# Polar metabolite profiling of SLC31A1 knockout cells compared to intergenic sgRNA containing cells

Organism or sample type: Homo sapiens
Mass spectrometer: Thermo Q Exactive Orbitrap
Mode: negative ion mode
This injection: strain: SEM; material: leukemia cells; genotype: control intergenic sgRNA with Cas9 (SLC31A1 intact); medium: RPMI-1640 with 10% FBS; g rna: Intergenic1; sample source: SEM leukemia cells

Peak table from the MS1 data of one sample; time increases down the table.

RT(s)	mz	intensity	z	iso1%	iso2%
306	88.218	1.4e6	-	-	-
307	201.996	2.2e6	-	-	-
307	258.026	2.1e6	-	-	-
308	170.992	2.0e6	-	-	-
309	147.015	2.1e6	-	-	-
309	244.007	1.8e6	-	-	-
310	257.935	2.3e6	-	-	-
310	88.108	2.1e6	-	-	-
310	154.048	1.9e6	-	-	-
310	139.029	1.8e6	-	-	-
312	241.974	1.9e6	-	-	-
313	230.995	2.0e6	-	-	-
314	345.001	1.8e6	-	-	-
315	310.977	2.1e6	-	-	-
315	219.983	1.7e6	-	-	-
315	141.985	1.4e6	-	-	-
316	353.974	2.0e6	-	-	-
316	178.987	1.9e6	-	-	-
316	201.996	1.8e6	-	-	-
316	140.051	1.3e6	-	-	-
317	82.996	2.1e6	-	-	-
317	78.906	1.7e6	-	-	-
317	88.218	1.5e6	-	-	-
317	154.981	1.2e6	-	-	-
324	214.009	2.0e6	-	-	-
324	395.995	1.4e6	-	-	-
324	84.332	1.3e6	-	-	-
324	461.074	8.6e5	-	-	-
325	319.003	2.2e6	-	-	-
325	199.022	2.2e6	-	-	-
325	187.022	1.8e6	-	-	-
325	316.040	1.2e6	-	-	-
325	239.020	1.1e6	-	-	-
325	136.994	7.3e5	-	-	-
327	129.019	1.9e6	-	-	-
327	261.010	1.4e6	-	-	-
327	246.023	1.1e6	-	-	-
328	205.035	1.0e6	-	-	-
328	123.009	9.4e5	-	-	-
328	211.025	7.4e5	-	-	-
